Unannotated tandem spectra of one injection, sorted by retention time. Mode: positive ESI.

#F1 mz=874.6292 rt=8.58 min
874.625 100
689.644 52
253.086 21
184.072 19
831.569 14
816.715 12
733.614 11
816.643 9
670.590 8
670.618 5
694.673 5
733.585 5
195.035 4
842.516 3
815.683 3
185.081 3
124.998 2
671.557 2
59.062 1

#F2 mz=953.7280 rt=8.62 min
953.727 100
868.681 15
759.563 13
809.604 10
868.632 7
936.704 7
895.688 6
631.451 3
895.718 3
868.657 3
670.635 2
640.325 2
868.701 2
59.062 1
195.035 1

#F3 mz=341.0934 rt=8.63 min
341.094 100
259.067 48
229.043 12
91.052 2

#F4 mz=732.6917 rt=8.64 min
732.692 100
59.062 8
184.075 8
672.618 4
715.598 3
715.673 3
697.685 3
715.505 2
577.519 1
723.975 1
714.660 1
262.255 1
656.634 1

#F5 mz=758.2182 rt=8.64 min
758.220 100
281.051 15
503.106 13
429.088 10
341.017 7
355.071 6
415.037 6
299.062 4
221.085 3
326.967 2
147.066 1
359.029 1
207.033 1
149.046 1
295.104 1
741.197 1
266.999 1
225.043 1
369.125 1

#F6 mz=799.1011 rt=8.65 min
411.047 100
217.017 55
605.071 40
799.100 18
59.063 9
393.036 4
587.061 4
694.609 2

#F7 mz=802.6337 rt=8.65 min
802.625 100
785.618 33
59.063 21
687.631 20
799.678 8
661.630 8
457.336 7
184.071 6
744.574 6
203.181 4
191.180 4
195.064 4
183.062 3
193.106 3
163.150 3
627.525 3
614.577 3
513.418 2
217.197 2
109.101 2
785.680 1
692.633 1
257.224 1
121.102 1
111.119 1

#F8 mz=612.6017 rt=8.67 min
262.252 100
577.530 17
402.991 9
428.976 7
339.285 6
595.525 3
357.080 2

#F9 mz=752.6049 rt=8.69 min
670.609 100
752.603 18
431.315 3

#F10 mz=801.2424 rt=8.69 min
801.243 100
411.044 26
413.052 15
412.049 15
217.025 9
59.066 9
606.091 8
218.023 8
606.076 4
219.025 3
346.064 3
413.034 2
217.012 2

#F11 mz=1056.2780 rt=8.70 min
1056.273 100
371.101 15
355.069 15
445.121 11
429.089 9
341.017 4
519.141 4
281.054 2
503.107 2
297.081 2
267.002 1
373.072 1
299.061 1
223.065 1
1052.858 1
415.035 1
359.037 1

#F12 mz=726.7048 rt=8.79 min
726.704 100
59.063 10
668.648 3
235.097 2
690.639 1
650.633 1
667.487 1
724.402 1
668.694 1
658.609 1
453.359 1
662.509 1
685.438 1
709.609 1
709.655 1
691.644 1

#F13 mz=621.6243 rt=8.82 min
621.624 100
337.274 45
59.064 44
526.215 28
556.255 19
266.279 4

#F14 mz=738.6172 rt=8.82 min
738.618 100
623.504 19
721.484 7
467.373 6
720.666 5
597.485 4
721.588 4
720.697 3
262.178 3
330.259 2
721.468 2
311.239 2
59.063 2
720.680 1
454.424 1
398.301 1

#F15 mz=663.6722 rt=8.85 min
645.634 100
262.253 22
263.254 17
627.623 9
280.261 5
551.318 4
277.270 3
607.382 3
607.413 3
250.247 2
281.269 2
627.665 2
251.257 2
495.256 2

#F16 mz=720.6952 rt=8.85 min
720.695 100
59.063 11
601.526 4
605.560 4
644.631 3
421.331 3
605.537 3
579.536 3
656.633 2
423.344 2
454.414 2
703.594 1
184.075 1
703.556 1
662.658 1
703.480 1

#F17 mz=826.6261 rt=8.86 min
197.081 100
768.567 83
808.636 71
627.522 69
809.574 64
808.670 43
791.584 42
100.115 39
808.608 36
207.067 29
791.614 28
750.604 27
184.072 27
632.589 25
579.523 24
237.108 23
623.494 13
261.111 8
59.066 8

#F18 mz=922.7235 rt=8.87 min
922.720 100
195.036 24
184.073 10
863.651 2
196.039 2
749.545 2
686.628 2
116.968 2
728.482 1
864.654 1

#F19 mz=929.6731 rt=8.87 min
929.678 100
869.606 23
852.779 10
734.578 10
648.538 9
912.598 8
894.624 8
253.092 7
59.064 6
871.659 5
735.550 5
735.583 2

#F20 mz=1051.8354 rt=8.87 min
627.531 100
1034.809 86
310.311 52
1051.820 50
857.805 8
857.782 5
195.036 4
389.057 4
389.073 3
1034.882 2

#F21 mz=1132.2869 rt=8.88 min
1132.293 100
371.103 14
355.079 10
429.101 7
1073.818 6
341.016 5
372.109 3
430.081 3
445.115 3
749.532 3
741.201 3
342.026 2
282.055 2
447.105 2
447.129 2
446.132 2
373.097 2
357.087 2
356.077 2
744.607 2
281.044 1
405.355 1
359.048 1
357.076 1
281.059 1

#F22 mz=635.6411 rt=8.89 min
635.648 100
59.063 24
618.606 11
608.137 7
237.081 4
195.038 1

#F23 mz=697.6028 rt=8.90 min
59.063 100
582.526 67
637.587 42
599.499 41
582.550 27
370.357 21

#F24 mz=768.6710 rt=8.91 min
627.530 100
768.666 58
467.370 14
495.401 13
341.303 9
579.526 9
423.378 8
464.322 2
751.640 2

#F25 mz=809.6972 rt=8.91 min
792.621 100
809.690 95
749.616 67
749.549 24
774.604 17
624.499 17
184.073 15
791.576 10
750.578 9
310.302 6
758.585 5
182.084 4
689.557 4
450.370 4
749.502 4
520.365 4
748.614 4
626.511 3
626.587 3
536.433 3
59.063 3
792.699 3
194.079 3
749.462 3
731.600 3
135.114 3
433.346 3
83.062 3
578.530 2
439.341 2
432.356 2
751.531 2
385.271 2
384.253 2

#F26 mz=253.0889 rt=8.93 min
195.037 100
116.969 69
59.064 43
134.979 5
114.953 4
152.992 3
88.938 3

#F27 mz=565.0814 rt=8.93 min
371.054 100
195.036 26
329.009 14
565.082 9
310.997 6
268.951 4
353.044 4
116.969 2

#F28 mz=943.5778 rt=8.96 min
184.074 100
749.544 57
185.076 16
686.566 8
687.562 8
686.552 4
186.077 3
124.999 3
685.555 2

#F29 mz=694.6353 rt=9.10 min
579.532 100
659.592 98
694.628 62
397.368 41
337.270 29
676.658 18
658.641 7
677.632 5
263.236 3
407.247 3
659.688 3
292.293 2
646.659 2

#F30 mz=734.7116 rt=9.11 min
734.706 100
184.072 37
59.063 10
658.661 3
699.697 2
676.675 2
262.252 2
717.656 1
124.998 1

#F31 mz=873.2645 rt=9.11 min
873.261 100
59.062 10
814.689 6
855.739 3
355.066 3
184.072 2
195.032 1

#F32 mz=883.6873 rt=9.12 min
883.687 100
825.654 48
793.600 15
793.628 14
624.495 7
824.635 5
389.242 5
825.549 4
761.575 4
729.540 4
729.578 4
237.115 4
197.077 4
339.191 3
875.040 3
688.686 3
203.179 3
59.063 3
623.501 3
825.582 2
709.500 2
689.553 2
235.092 2
793.649 1
765.608 1
327.300 1
689.569 1
587.392 1
257.221 1
233.119 1
195.032 1

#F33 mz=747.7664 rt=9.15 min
747.765 100
730.636 40
712.636 23
553.602 16
649.512 14
59.064 12
450.407 10
426.362 8
338.276 6
197.078 6
606.554 6
553.628 6
425.353 5
552.601 5
712.615 5
337.272 5
424.355 5
729.701 4
519.484 4
730.707 4
289.253 4
423.380 4
729.670 4
184.068 4
195.036 3
341.299 3
518.495 3
425.364 3
424.376 3
649.543 3
630.573 3
628.562 3
605.534 3
363.281 3
339.288 3
287.229 2

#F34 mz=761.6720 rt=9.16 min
184.073 100
761.670 91
185.073 13
195.036 10
489.390 7
59.063 5
759.177 3
399.320 3
703.552 3
490.383 3

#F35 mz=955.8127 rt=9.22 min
955.808 100
184.072 12
761.579 9
625.515 2
685.563 2
578.525 2
331.141 2
760.596 2
59.063 1
671.533 1
897.647 1
830.546 1
195.035 1
185.082 1
920.753 1
830.581 1
761.724 1
952.584 1
946.591 1

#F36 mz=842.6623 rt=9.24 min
793.609 100
842.664 75
197.080 18
825.631 15
784.586 11
303.155 7
329.174 5
275.129 4
335.180 3
277.145 3
149.133 3
249.110 3
261.110 3
609.548 2
184.074 2
575.402 2
383.221 2
409.384 2
121.100 2
135.114 2
203.173 2
235.095 2

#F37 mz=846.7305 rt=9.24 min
518.490 100
788.604 39
829.600 37
661.607 31
262.252 21
184.071 13
197.078 6
838.060 5
195.035 5
797.637 5
500.474 5
829.809 4
575.503 4
520.505 3
280.270 3
551.492 3
788.672 2
705.659 2

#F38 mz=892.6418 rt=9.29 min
796.631 100
892.641 59
197.079 10
834.592 7
832.507 3
857.689 3
827.639 3
834.628 2
796.682 2
875.733 2

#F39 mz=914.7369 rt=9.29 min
914.735 100
879.715 11
897.739 11
856.654 7
720.593 6
59.064 5
879.753 4
195.033 4
184.071 4
623.506 4
601.510 4
906.109 4
551.484 3
617.505 3
897.664 2
615.519 2
796.659 2
614.471 2
897.772 2
879.663 2
856.568 2
854.707 2
833.602 2
614.497 2
603.535 2
569.500 2
854.492 1
206.059 1
796.608 1
627.533 1
617.522 1
599.496 1
196.042 1
603.514 1
553.505 1
293.223 1

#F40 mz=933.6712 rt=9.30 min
933.674 100
854.682 18
59.064 5
930.700 4
796.619 3
627.519 3
875.701 3
634.514 2
606.548 2
898.757 1
875.787 1
815.608 1
739.651 1
854.721 1
915.831 1
897.829 1
875.668 1
875.741 1
854.750 1
791.475 1
632.480 1
632.508 1

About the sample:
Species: Mus musculus
Material: Kidney
Method: positive ion mode
Health: diabetic
Genotype: db/db diabetic
Project: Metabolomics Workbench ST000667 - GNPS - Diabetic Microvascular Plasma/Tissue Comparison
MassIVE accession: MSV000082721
